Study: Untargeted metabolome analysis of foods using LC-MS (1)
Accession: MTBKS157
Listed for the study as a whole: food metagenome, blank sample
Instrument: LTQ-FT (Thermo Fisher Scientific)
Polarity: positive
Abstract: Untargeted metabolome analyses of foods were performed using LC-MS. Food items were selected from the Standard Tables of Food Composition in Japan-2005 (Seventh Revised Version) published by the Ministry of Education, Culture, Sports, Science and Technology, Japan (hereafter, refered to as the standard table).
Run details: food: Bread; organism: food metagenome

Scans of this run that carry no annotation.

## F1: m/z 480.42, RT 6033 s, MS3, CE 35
165.077:4 381.083:3 420.226:23 421.282:100

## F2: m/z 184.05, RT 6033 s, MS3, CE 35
59.956:4 85.924:100 125.012:38 166.006:12

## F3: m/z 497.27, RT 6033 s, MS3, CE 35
184.117:30 185.159:3 479.415:100

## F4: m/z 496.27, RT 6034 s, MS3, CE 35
184.137:100 478.426:85

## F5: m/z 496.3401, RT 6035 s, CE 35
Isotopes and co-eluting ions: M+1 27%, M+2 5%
183.995:100 184.996:7 478.424:87 479.375:42

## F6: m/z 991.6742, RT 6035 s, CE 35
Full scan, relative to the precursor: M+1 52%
478.376:42 496.301:100 510.396:8 679.237:14

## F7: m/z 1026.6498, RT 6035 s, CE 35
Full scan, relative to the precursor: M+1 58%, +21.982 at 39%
299.068:21 588.125:100 614.319:27

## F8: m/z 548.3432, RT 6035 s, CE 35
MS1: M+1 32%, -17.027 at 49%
275.071:26 413.312:100 530.198:9 530.879:26

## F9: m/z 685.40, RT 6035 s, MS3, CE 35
502.535:10 626.184:100 641.648:12

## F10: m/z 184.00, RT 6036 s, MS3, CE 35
59.945:6 86.029:100 104.147:3 124.973:50 166.115:8

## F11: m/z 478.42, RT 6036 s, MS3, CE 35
283.393:7 419.271:100 420.359:53

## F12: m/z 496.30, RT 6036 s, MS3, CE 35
184.044:100 478.505:96

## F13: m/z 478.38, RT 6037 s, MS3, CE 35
283.403:5 419.403:100

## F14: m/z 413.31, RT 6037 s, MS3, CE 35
175.036:10 257.240:5 313.271:100

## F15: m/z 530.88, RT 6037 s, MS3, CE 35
291.159:48 418.633:100 512.548:62

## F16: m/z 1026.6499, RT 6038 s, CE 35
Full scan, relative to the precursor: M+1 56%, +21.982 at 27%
414.378:41 833.597:72 1008.079:100

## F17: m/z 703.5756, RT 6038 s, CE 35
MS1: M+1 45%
363.084:4 464.436:5 503.146:11 504.569:5 559.551:5 576.499:4 626.602:6 645.906:7 654.517:4 685.555:100

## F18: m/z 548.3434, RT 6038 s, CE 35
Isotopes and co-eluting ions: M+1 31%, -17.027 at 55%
275.171:29 413.279:100 530.265:10 530.925:23

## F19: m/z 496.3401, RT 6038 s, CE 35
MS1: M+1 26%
183.975:100 185.039:14 478.414:68 479.412:79

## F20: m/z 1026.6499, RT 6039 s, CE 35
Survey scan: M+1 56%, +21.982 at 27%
407.307:42 497.563:16 546.056:47 637.208:63 699.347:20 715.636:20 751.706:69 855.532:11 884.903:16 925.456:11 1009.766:100 1010.542:20

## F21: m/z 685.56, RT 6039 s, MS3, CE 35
198.647:20 264.193:20 502.583:39 516.598:32 626.280:100 655.012:4

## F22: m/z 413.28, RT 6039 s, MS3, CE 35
175.029:12 239.119:3 257.235:4 313.387:100

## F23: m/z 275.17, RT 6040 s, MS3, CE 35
101.003:3 157.009:4 175.035:100 229.114:32 257.032:61

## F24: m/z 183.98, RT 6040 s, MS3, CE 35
59.902:9 85.989:100 103.974:4 125.010:26 166.028:4

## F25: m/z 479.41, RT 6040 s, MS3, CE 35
163.043:5 284.345:3 419.295:16 420.314:100

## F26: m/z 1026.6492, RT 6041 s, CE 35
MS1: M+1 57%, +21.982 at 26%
331.966:38 337.365:19 501.470:21 698.646:22 787.672:60 806.842:36 826.749:35 844.593:23 880.988:24 884.724:89 894.869:18 952.993:40 978.113:100 1008.693:53

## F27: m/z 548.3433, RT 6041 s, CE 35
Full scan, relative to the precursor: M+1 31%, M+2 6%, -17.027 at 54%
275.108:25 413.305:100 529.897:3 530.821:32

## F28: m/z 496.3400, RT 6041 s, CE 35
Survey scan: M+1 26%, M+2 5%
184.006:100 185.059:21 478.437:54 479.416:90

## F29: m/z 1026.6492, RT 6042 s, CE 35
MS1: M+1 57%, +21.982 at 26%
421.869:26 423.951:31 497.693:8 583.672:26 657.609:48 673.877:75 683.312:29 699.676:14 711.579:20 740.122:48 747.840:15 799.623:26 867.337:89 871.144:15 915.665:100 920.365:29 939.534:23 972.361:17 981.112:22 985.020:29 1009.356:70 1010.054:80

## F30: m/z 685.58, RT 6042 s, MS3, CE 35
264.370:12 280.264:35 333.464:19 425.267:20 502.604:77 516.760:34 626.437:100

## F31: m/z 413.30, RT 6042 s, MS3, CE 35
175.089:14 257.247:5 313.301:100

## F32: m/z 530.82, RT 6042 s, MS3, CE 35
291.226:90 404.363:100 493.892:43 512.513:71

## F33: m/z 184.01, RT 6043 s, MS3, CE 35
60.041:8 70.959:5 85.956:100 124.846:40 128.992:3 166.084:10

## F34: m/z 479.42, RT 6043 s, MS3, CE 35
163.029:7 239.533:3 419.774:42 420.435:100

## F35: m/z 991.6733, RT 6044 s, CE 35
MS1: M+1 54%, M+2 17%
478.460:29 496.353:100 510.379:8 679.394:12

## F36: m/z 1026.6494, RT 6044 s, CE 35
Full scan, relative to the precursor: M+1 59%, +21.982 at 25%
468.074:36 679.912:33 719.922:9 737.789:26 744.392:100 813.857:18 852.396:10 882.905:21 886.229:31 911.418:27 977.505:22 993.967:24 1009.505:34 1010.131:14

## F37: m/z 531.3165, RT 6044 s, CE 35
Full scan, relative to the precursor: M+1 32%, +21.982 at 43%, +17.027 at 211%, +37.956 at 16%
175.128:5 269.083:6 275.087:23 288.883:4 310.282:6 361.314:14 366.221:11 375.234:9 387.411:4 394.269:23 413.312:83 421.455:21 439.326:22 461.157:13 467.567:12 482.686:5 485.444:100 513.496:17

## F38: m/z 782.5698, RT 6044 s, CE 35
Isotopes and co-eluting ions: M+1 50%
262.003:80 356.228:62 391.940:27 417.120:27 422.314:20 439.359:47 441.816:15 449.473:8 469.194:69 470.386:14 477.655:20 478.352:15 496.102:40 524.689:11 526.529:12 531.558:51 539.704:35 563.544:13 599.366:25 614.539:7 665.355:100 671.720:20 676.568:10 697.147:28 701.127:31 715.030:26 717.588:13 721.471:32 725.685:51 728.246:48 732.086:33 732.908:31 736.621:20 746.309:11 756.064:18 764.842:51

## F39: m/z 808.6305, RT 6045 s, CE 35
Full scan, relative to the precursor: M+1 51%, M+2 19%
419.434:5 496.419:100

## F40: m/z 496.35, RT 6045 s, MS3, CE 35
184.068:100 478.375:72
